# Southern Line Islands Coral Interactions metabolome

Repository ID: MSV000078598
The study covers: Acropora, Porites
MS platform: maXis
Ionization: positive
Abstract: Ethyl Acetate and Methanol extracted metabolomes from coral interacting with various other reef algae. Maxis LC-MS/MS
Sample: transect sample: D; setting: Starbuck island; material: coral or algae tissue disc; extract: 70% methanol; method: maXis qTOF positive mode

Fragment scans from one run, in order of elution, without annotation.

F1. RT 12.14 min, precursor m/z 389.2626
387.2386   974
361.2015   579
331.1914   566
304.2031   553
301.1491   566
296.1343   711
287.1950   632
277.1410   566
275.1676   632
259.0900   1000
257.9219   763
249.1784   553
237.0792   619
223.1353   527
179.1843   540
178.9883   566
171.0126   737
157.1217   579
144.9815   540
139.0733   605
137.0923   632
123.0405   605

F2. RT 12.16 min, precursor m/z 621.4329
619.4501   693
619.3862   750
618.8742   693
618.5822   591
618.3324   511
575.8737   488
520.5861   818
508.0905   511
473.3836   636
364.1574   511
350.9631   602
326.3394   579
320.1205   511
317.1858   488
285.0668   534
282.3213   500
263.1580   1000
249.1560   500
226.9481   591
223.1736   545
165.0272   534
117.0974   591

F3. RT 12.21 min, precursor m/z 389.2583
387.2372   1000
387.2014   273
345.1666   209
341.1766   204
332.1826   209
305.1717   214
298.1888   204
271.1374   214
252.9875   209
237.1123   219
232.0915   224
221.0822   239
213.0915   259
193.0870   224
184.9793   204
176.1058   214
161.1333   199
160.1117   209
143.1084   219
123.0420   214
122.0959   209
107.0926   204

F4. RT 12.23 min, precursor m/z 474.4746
472.3898   987
472.2889   693
471.2574   586
471.2224   787
436.3292   613
430.3836   586
405.3429   586
388.3560   640
387.2155   774
376.2112   654
373.2445   680
331.2071   613
309.3404   680
305.1783   720
296.1264   586
221.8431   800
202.9842   640
182.0484   573
172.1140   960
147.0082   600
135.0025   720
116.0528   1000

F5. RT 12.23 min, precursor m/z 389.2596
387.2375   1000
387.2018   582
386.1783   731
383.1960   746
370.2092   686
352.2649   627
347.1980   612
342.1965   597
331.1888   567
331.1492   686
319.2196   567
319.1627   686
313.2100   642
305.1296   865
279.1527   597
261.1402   925
195.0998   627
166.0820   686
155.0746   597
141.0703   552
138.0677   627
123.0431   776

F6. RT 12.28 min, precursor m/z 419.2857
417.3818   336
417.3027   720
417.2576   1000
417.2253   643
401.2397   343
371.2501   322
362.1578   315
361.1850   504
357.3108   504
315.1679   329
305.2616   308
293.1367   476
291.2353   378
263.1284   538
237.1186   385
208.1376   357
193.0922   343
168.1221   322
158.9626   532
147.1144   308
132.0861   308
122.0944   308

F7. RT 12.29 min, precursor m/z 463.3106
461.3592   773
461.3157   1000
461.2780   886
461.2026   675
460.3349   578
401.1918   415
397.2206   382
391.2087   464
389.2428   634
378.2366   415
377.1978   382
373.3405   529
367.1366   431
350.1574   398
325.1713   390
259.1274   512
251.2048   390
209.0805   374
191.1061   382
123.1213   415
123.0406   439
120.0904   439

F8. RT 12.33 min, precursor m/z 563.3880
561.8532   104
561.4407   165
561.3509   409
560.4922   120
560.3527   98
515.8488   126
512.3109   102
496.3191   98
495.2574   126
359.1844   114
284.2958   369
282.3183   141
264.1981   110
263.1962   100
254.2931   132
253.1930   120
226.9520   1000
222.1218   104
176.0880   100
163.1123   96
158.9647   782
158.8849   102

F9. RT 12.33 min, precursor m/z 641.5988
639.6670   576
639.5620   956
639.4977   902
639.4136   1000
638.4846   500
621.6736   522
585.5175   598
528.8354   522
523.6168   533
520.5819   739
507.3854   576
501.4536   576
471.2977   576
457.3086   533
376.2073   576
371.1736   609
332.2511   511
323.1574   685
289.1603   511
226.9521   848
163.1199   489
151.1539   576

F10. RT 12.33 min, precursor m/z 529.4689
527.4279   828
527.3433   527
527.2987   817
526.3374   613
473.3220   506
469.4012   699
463.4066   527
459.4050   559
444.2892   484
423.2536   548
375.2081   548
321.1712   484
319.1840   516
315.2315   591
277.1809   882
263.1381   495
239.0837   506
233.1841   667
226.9542   1000
156.0427   602
138.1027   591
132.9866   484

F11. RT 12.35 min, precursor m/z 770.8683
768.6757   196
768.6384   281
768.4760   140
767.7339   138
767.6591   185
767.6190   185
711.0724   135
704.5013   138
522.5840   262
498.9061   198
430.9103   754
422.8851   180
407.2502   188
362.9258   765
319.2302   156
306.0898   143
291.1300   140
227.9487   135
226.9520   1000
158.9625   172
137.0545   182
109.1038   135

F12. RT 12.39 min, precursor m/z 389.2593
387.2923   854
387.1723   746
386.3065   800
351.2234   727
350.8281   746
348.9629   818
347.1589   836
333.1709   909
328.9471   872
319.1199   727
287.1529   727
279.1659   854
273.1826   854
255.1539   872
249.1081   727
237.1151   909
178.9865   727
173.0193   763
144.9809   982
125.0235   763
106.0692   1000
105.0019   727

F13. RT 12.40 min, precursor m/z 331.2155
329.2034   250
277.1941   482
275.1632   446
274.1703   661
273.1201   786
271.0911   750
263.1154   982
262.0415   554
261.1433   982
243.1321   679
239.1729   875
229.9736   571
227.1331   911
186.1232   661
151.0952   732
148.1082   1000
132.0564   875
126.0649   554
110.9200   500
109.1007   732

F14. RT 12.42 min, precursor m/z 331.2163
329.1956   539
325.2102   400
316.2920   385
314.1894   831
314.1259   892
301.1681   523
301.1405   508
275.1561   508
273.1607   508
269.1770   539
240.2726   1000
235.0901   615
203.1086   477
201.1025   539
179.1114   462
154.1883   446
149.1319   539
133.9959   569
133.1035   677
132.9887   615
111.0791   523
109.0641   923

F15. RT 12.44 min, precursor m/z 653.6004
651.5556   404
651.4278   344
643.4120   324
616.3696   384
609.7317   424
597.5508   503
592.7052   377
570.4210   351
531.4791   304
521.5644   351
406.3266   304
387.2483   331
387.1681   331
286.3115   338
283.1002   331
243.0326   391
228.9513   304
226.9485   1000
197.1147   304
158.9642   543
134.0421   364
104.1084   304

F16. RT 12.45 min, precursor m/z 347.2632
345.1917   667
345.1627   611
345.1325   852
329.1779   815
302.1432   574
300.1676   797
292.2175   593
291.1536   889
289.2684   722
289.1499   759
273.1791   630
251.1479   685
249.1490   593
237.1026   870
233.1082   667
221.8459   500
191.0674   1000
165.0523   741
163.0715   611
157.0860   574
125.0968   1000
121.0606   870

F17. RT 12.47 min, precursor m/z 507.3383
507.3310   843
505.3909   161
505.3322   1000
504.3739   111
470.2827   84
439.1940   93
438.2435   84
431.2923   82
418.3379   88
416.3252   84
393.2584   80
360.1720   82
332.2510   93
301.2101   91
291.1334   86
270.3182   130
254.2859   134
226.9550   80
169.0535   84
147.1120   88
123.0418   95
103.0996   104

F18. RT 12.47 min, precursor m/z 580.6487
578.3520   431
577.4735   236
545.7987   292
526.5583   241
492.5456   584
482.5287   236
410.2761   282
394.2339   282
383.3049   241
376.2651   256
336.9292   256
283.3251   267
282.3145   549
281.7090   287
256.2597   374
254.2840   733
242.9353   267
226.9532   1000
224.0004   328
211.1259   256
107.9666   231
90.9772   297

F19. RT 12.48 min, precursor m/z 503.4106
501.4647   605
501.3926   1000
501.3517   775
501.3086   403
468.3597   395
441.4217   403
437.1816   434
435.4065   465
403.3114   395
400.2436   372
375.2234   372
371.1662   434
363.2191   395
361.2758   496
279.1692   418
243.1290   364
233.1184   457
232.1852   372
182.0859   372
165.0831   403
140.0744   457
137.0563   643

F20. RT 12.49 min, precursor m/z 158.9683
146.0806   508
145.0764   1000
143.0701   151
132.0815   230
118.0640   349

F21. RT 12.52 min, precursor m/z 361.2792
359.2479   455
359.2081   873
359.1800   391
345.1704   336
334.2136   318
317.1326   500
305.1336   327
287.1945   318
278.1797   464
275.1869   354
268.3003   545
260.1766   364
255.1226   400
222.1400   400
193.0926   309
193.0069   446
191.9879   309
178.0614   327
163.0744   482
158.9642   1000
122.1078   400
113.0580   354

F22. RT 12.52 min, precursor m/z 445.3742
443.3429   685
443.2915   600
436.8954   537
399.2348   579
391.2291   463
390.3088   558
375.2231   463
371.2330   463
331.1976   548
315.1862   516
307.1290   495
275.1340   569
251.0855   474
239.0872   527
239.0349   611
232.0947   453
211.1350   516
193.0853   779
189.0868   453
178.9868   1000
158.9655   485
127.1154   453

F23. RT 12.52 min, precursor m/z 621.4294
619.5320   893
619.4011   1000
618.4448   680
618.3691   475
606.6495   385
522.6345   434
520.5790   943
511.4247   525
430.9171   377
425.2221   410
419.3070   443
365.1341   426
322.3177   385
321.1575   385
306.2471   418
296.3462   410
256.2605   393
243.9370   418
226.9518   935
180.1069   385
158.9654   393
137.0594   401

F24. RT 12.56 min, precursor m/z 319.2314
317.1966   866
317.1400   800
284.3081   822
276.2249   467
261.1474   889
261.0992   645
233.1179   422
224.1650   666
219.1484   800
218.0861   822
205.0743   378
193.2367   711
186.1237   889
176.1255   689
159.0811   378
123.0820   1000
116.0553   822

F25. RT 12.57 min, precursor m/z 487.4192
485.4009   1000
485.3540   476
485.2470   317
455.3669   249
430.3270   259
419.2434   323
415.2390   243
401.3275   365
367.8321   264
361.1521   286
359.2257   243
357.2254   270
353.1333   254
334.1485   254
331.2552   243
331.1953   296
319.8075   254
267.1283   249
257.1169   349
251.1236   243
215.1251   259
133.1087   301

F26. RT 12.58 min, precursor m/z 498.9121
497.3651   99
497.3497   115
497.3187   150
496.8517   115
496.8198   150
496.5649   421
495.5704   232
474.3026   109
431.3062   99
391.3202   117
323.2300   96
303.1624   94
270.1556   101
251.1584   103
228.9535   94
226.9529   382
178.9924   115
159.9710   129
158.9639   1000
157.1366   115
123.0410   168
116.0510   154

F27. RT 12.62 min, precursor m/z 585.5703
583.5388   1000
583.4606   461
583.3821   820
582.3552   391
575.0949   359
569.4901   398
554.3605   391
527.4226   367
502.4542   359
427.3381   391
419.3955   383
412.2262   359
345.2072   391
313.0694   367
305.2133   383
284.9120   375
245.1943   445
242.9234   570
226.9505   938
158.9703   758
149.0959   422
129.9834   375

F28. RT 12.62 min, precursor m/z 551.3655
549.3575   636
548.8571   419
548.3331   574
534.5635   395
492.5536   752
487.4208   496
481.2754   442
470.3697   465
340.3101   395
299.0933   387
282.3177   1000
280.1814   395
257.2696   411
255.2885   380
254.2850   697
165.0858   419
151.1492   387
147.0132   488
125.1149   450
119.9444   450
87.9037   434
79.9648   419

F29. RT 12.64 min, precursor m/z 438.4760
420.2619   488
390.1783   476
377.1830   500
373.2293   524
371.1597   512
319.1735   524
315.1045   512
309.1375   561
307.1495   512
301.1723   951
277.1671   500
249.1525   537
246.0427   476
242.2485   500
223.0990   610
207.0796   597
186.1847   1000
159.0355   537
158.1883   488
157.7980   573
132.9890   683
123.1148   634

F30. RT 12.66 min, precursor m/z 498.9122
497.3785   100
496.5647   302
496.3324   266
495.5982   221
495.5657   328
399.2526   109
393.2740   115
374.3063   109
361.2908   102
269.3015   104
265.1435   111
253.1390   98
228.9557   143
226.9521   1000
215.1210   106
211.0998   102
193.0827   98
191.1088   134
158.9633   700
134.1136   98
111.1179   115
109.1079   111
